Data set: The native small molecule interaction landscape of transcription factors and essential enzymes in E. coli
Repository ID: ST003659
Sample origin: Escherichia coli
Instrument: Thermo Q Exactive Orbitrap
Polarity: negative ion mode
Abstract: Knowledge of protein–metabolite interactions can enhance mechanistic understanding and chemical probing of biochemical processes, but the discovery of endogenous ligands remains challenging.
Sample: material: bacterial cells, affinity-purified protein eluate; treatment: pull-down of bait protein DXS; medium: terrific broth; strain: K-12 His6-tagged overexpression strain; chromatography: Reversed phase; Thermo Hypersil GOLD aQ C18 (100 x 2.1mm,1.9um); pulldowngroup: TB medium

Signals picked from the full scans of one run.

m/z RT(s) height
111.007 106 4.0e4
113.034 106 3.5e4
177.055 106 2.2e4
330.308 106 2.0e4
911.700 106 1.8e4
109.039 106 1.7e4
189.127 106 1.6e4
686.778 109 1.6e4
118.028 113 1.9e4
133.065 114 1.7e4
130.058 116 2.5e4
271.228 116 1.6e4
137.096 117 1.6e4
158.933 117 1.5e4
209.154 117 1.4e4
640.780 118 1.5e4
237.134 120 1.9e4
693.762 120 1.4e4
117.045 121 1.3e4
310.877 122 5.4e4
242.883 122 1.7e4
229.071 122 1.4e4
178.933 123 6.1e4
350.870 123 5.3e4
522.806 123 3.0e4
247.170 123 1.5e4
285.134 123 1.4e4
746.744 123 1.3e4
456.834 125 2.8e4
567.800 125 1.9e4
107.016 125 1.3e4
244.985 125 1.2e4
272.900 125 1.2e4
620.783 126 1.8e4
673.765 126 1.8e4
375.868 126 1.4e4
163.024 126 1.2e4
416.841 127 4.9e4
192.925 127 2.1e4
200.941 127 1.8e4
149.079 127 1.6e4
244.905 128 8.7e4
204.912 128 7.4e4
214.908 128 3.0e4
562.798 128 2.2e4
946.663 128 1.8e4
142.899 128 1.3e4
313.165 128 1.2e4
628.770 130 2.5e4
734.734 130 1.6e4
186.157 130 1.1e4
168.102 131 1.2e4
116.958 132 3.4e4
408.854 132 2.4e4
840.698 132 2.3e4
160.948 132 1.5e4
668.763 132 1.3e4
458.826 132 1.1e4
215.905 134 4.1e4
240.887 134 3.8e4
138.940 134 3.6e4
306.859 134 2.5e4
125.899 134 2.3e4
284.898 134 2.3e4
182.930 134 2.2e4
346.852 134 2.1e4
197.902 134 1.5e4
134.922 134 1.4e4
144.029 134 1.0e4
179.107 135 1.4e4
355.340 135 1.3e4
120.080 135 1.2e4
378.865 135 1.1e4
281.878 136 3.0e4
134.045 136 1.5e4
159.083 136 1.4e4
121.069 136 1.4e4
225.076 136 1.3e4
298.247 137 1.2e4
280.880 139 2.9e4
133.065 139 1.5e4
206.928 139 1.2e4
156.951 140 1.4e4
242.212 140 1.3e4
216.087 140 1.3e4
107.049 140 1.0e4
168.102 141 1.2e4
123.055 141 1.1e4
297.134 141 1.1e4
180.066 143 1.1e4
255.087 143 9.9e3
130.925 144 2.1e4
157.013 144 1.4e4
492.808 144 1.3e4
311.222 144 1.1e4
144.991 144 9.9e3
144.102 145 9.6e3
149.933 146 1.5e4
145.013 146 1.4e4
452.816 148 1.7e4
558.780 148 1.6e4
186.084 148 1.2e4
186.121 149 1.4e4
116.024 149 1.2e4
172.974 149 1.2e4
148.039 149 1.1e4
251.128 150 1.2e4
236.173 150 1.2e4
277.144 150 1.1e4
1381.969 152 1.6e4
193.923 152 1.6e4
309.170 152 1.6e4
223.118 153 9.8e3
150.063 154 1.6e4
285.271 154 1.6e4
132.065 154 1.3e4
129.029 154 9.3e3
234.932 155 1.4e4
386.845 157 1.7e4
200.894 158 2.3e4
135.970 159 1.1e4
282.875 161 1.1e4
193.107 161 1.1e4
169.069 163 1.4e4
196.024 163 1.3e4
168.910 164 1.1e4
224.077 166 3.4e4
148.039 166 1.3e4
144.054 166 1.0e4
234.932 166 9.0e3
201.149 167 1.8e4
297.134 167 1.3e4
179.107 167 1.2e4
270.812 168 7.5e4
158.992 168 1.6e4
321.870 168 1.6e4
178.071 170 4.9e4
162.076 170 2.9e4
325.293 170 2.6e4
313.165 170 1.3e4
118.050 171 2.6e4
193.050 171 1.1e4
135.080 172 1.1e4
159.083 173 1.4e4
436.845 175 1.4e4
242.212 175 1.1e4
129.029 175 1.1e4
154.013 175 1.0e4
164.034 175 1.0e4
123.027 175 9.8e3
214.152 175 9.7e3
147.044 175 9.5e3
191.070 177 1.5e4
158.992 179 1.4e4
210.040 179 1.4e4
152.985 179 1.4e4
313.931 179 1.1e4
116.042 180 1.7e4
157.013 180 1.2e4
161.063 180 1.0e4
300.018 181 1.8e4
1281.975 181 1.2e4
522.806 181 1.2e4
204.087 181 1.1e4
297.959 181 1.1e4
269.078 182 2.7e4
223.097 182 1.5e4
149.079 182 1.3e4
138.940 182 1.1e4
247.082 184 1.6e4
350.838 184 1.0e4
121.069 186 1.2e4
129.029 187 1.2e4
196.061 190 2.0e4
110.035 190 1.2e4
240.124 191 1.8e4
261.098 191 1.6e4
258.134 191 1.6e4
125.899 193 5.3e4
153.018 193 2.7e4
242.103 194 1.7e4
167.107 194 1.5e4
211.060 194 1.5e4
508.848 194 1.2e4
189.127 195 1.5e4
117.045 195 1.5e4
239.201 195 1.3e4
211.170 196 1.7e4
309.170 196 1.3e4
1281.975 196 1.2e4
302.985 196 1.2e4
125.899 198 5.9e4
237.087 198 1.5e4
314.033 198 1.5e4
226.108 199 1.6e4
168.102 199 1.2e4
236.173 200 1.4e4
231.123 200 1.4e4
199.006 202 1.6e4
181.013 202 1.6e4
188.092 203 2.8e4
118.997 203 1.5e4
234.932 203 1.3e4
270.215 204 1.7e4
222.040 204 1.6e4
242.212 204 1.2e4
235.118 205 2.1e4
247.118 205 1.5e4
144.990 205 1.2e4
109.039 207 1.9e4
480.852 207 1.5e4
186.084 207 1.3e4
214.189 207 1.3e4
171.084 208 4.5e4
141.029 208 1.8e4
107.016 208 1.6e4
150.063 208 1.5e4
436.845 209 1.1e4
250.144 211 1.7e4
355.340 211 1.6e4
201.039 212 1.1e4
278.132 213 3.7e4
118.903 213 2.1e4
149.079 214 1.3e4
149.096 214 1.3e4
191.070 214 1.2e4
137.034 216 2.5e4
256.082 216 2.2e4
247.170 216 1.6e4
231.123 216 1.4e4
209.154 216 1.2e4
153.037 217 2.4e4
313.931 217 2.1e4
150.956 217 1.9e4
152.985 217 1.5e4
116.906 218 2.4e4
233.190 218 1.7e4
293.175 218 1.5e4
194.081 218 1.3e4
134.972 219 1.7e4
141.029 219 1.4e4
179.019 219 1.4e4
186.084 219 1.3e4
251.128 219 1.2e4
125.899 221 8.7e4
291.145 221 5.8e4
293.124 221 3.3e4
319.139 221 2.0e4
226.071 221 1.5e4
328.049 222 2.3e4
270.134 222 1.8e4
245.139 222 1.7e4
281.160 222 1.5e4
167.034 225 4.6e4
158.992 225 1.6e4
107.016 225 1.5e4
157.013 226 1.5e4
167.107 226 1.3e4
132.065 226 1.3e4
125.899 227 8.6e4
172.105 227 2.9e4
239.067 227 2.6e4
210.040 227 2.1e4
317.124 227 1.8e4
456.803 227 1.8e4
350.838 227 1.5e4
221.066 227 1.2e4
226.994 228 3.4e4
303.145 228 2.4e4
162.981 228 1.9e4
197.902 228 1.7e4
321.155 228 1.7e4
307.139 228 1.6e4
215.009 228 1.5e4
169.069 228 1.5e4
161.063 228 1.3e4
133.065 230 1.5e4
334.150 231 5.0e4
116.938 231 2.2e4
171.011 232 2.4e4
275.150 232 2.0e4
195.029 232 1.5e4
269.077 234 2.4e4
370.872 234 1.6e4
201.040 234 1.3e4
151.042 235 2.0e4
118.941 235 1.5e4
271.228 235 1.5e4
193.035 236 1.6e4
261.098 236 1.4e4
235.097 239 1.4e4
247.170 239 1.3e4
202.108 240 3.9e4
325.165 240 3.7e4
351.166 240 3.5e4
170.035 240 2.6e4
128.070 240 2.3e4
305.124 240 1.8e4
167.107 240 1.5e4
149.096 240 1.5e4
116.042 240 1.4e4
1381.969 243 1.9e4
250.144 243 1.6e4
210.113 244 3.6e4
402.883 244 1.6e4
166.123 245 3.6e4
227.004 245 2.1e4
313.165 245 1.2e4
245.066 245 1.2e4
150.008 246 1.8e4
109.028 246 1.6e4
253.082 248 1.3e5
309.170 248 5.1e4
214.144 248 3.3e4
349.186 248 3.2e4
179.034 248 2.5e4
116.938 248 2.1e4
409.207 248 1.9e4
285.098 248 1.6e4
234.932 248 1.4e4
257.175 248 1.3e4
189.127 249 1.6e4
133.065 249 1.5e4
201.149 249 1.4e4
287.150 250 1.7e4
204.087 250 1.4e4
127.014 251 2.0e4
170.031 251 1.7e4
270.215 251 1.5e4
117.045 251 1.4e4
148.039 251 1.4e4
255.160 251 1.4e4
149.079 251 1.3e4
121.075 253 2.4e4
211.060 253 1.4e4
393.213 254 6.0e4
405.212 254 2.7e4
137.891 254 1.6e4
311.186 255 5.4e4
330.308 255 1.7e4
169.069 255 1.3e4
150.063 257 1.7e4
245.139 257 1.4e4
150.956 257 1.4e4
331.139 258 2.1e4
242.139 258 1.4e4
205.035 258 1.4e4
194.045 259 8.8e4
186.084 259 1.5e4
271.228 260 1.6e4
226.006 262 2.8e4
271.155 262 1.2e4
214.942 263 1.5e4
116.894 263 1.4e4
285.098 263 1.3e4
247.072 266 4.2e4
233.924 266 2.5e4
275.150 266 1.8e4
407.228 266 1.8e4
130.991 266 1.7e4
118.941 266 1.7e4
166.123 266 1.4e4
334.150 266 1.3e4
125.899 267 1.2e5
154.122 267 2.4e4
157.013 267 1.8e4
152.985 267 1.8e4
193.050 267 1.5e4
198.113 268 1.1e5
194.988 268 2.6e4
250.144 268 1.5e4
183.014 268 1.4e4
180.998 268 1.3e4
121.031 269 4.9e4
235.072 271 4.6e4
127.002 271 2.1e4
137.096 271 1.4e4
271.228 271 1.4e4
281.139 272 1.6e4
149.063 273 2.9e4
210.983 273 2.5e4
146.986 274 7.4e4
188.100 274 1.9e4
451.254 276 2.5e4
341.160 277 1.6e4
226.071 278 5.9e4
279.087 278 3.0e4
134.046 278 1.7e4
269.078 278 1.6e4
189.127 278 1.4e4
228.160 280 1.2e5
207.138 281 6.9e4
140.985 281 2.8e4
341.288 281 1.5e4
130.094 281 1.3e4
165.091 282 1.8e4
165.058 283 1.2e5
226.108 283 1.5e4
253.083 283 1.5e4
300.018 285 1.6e4
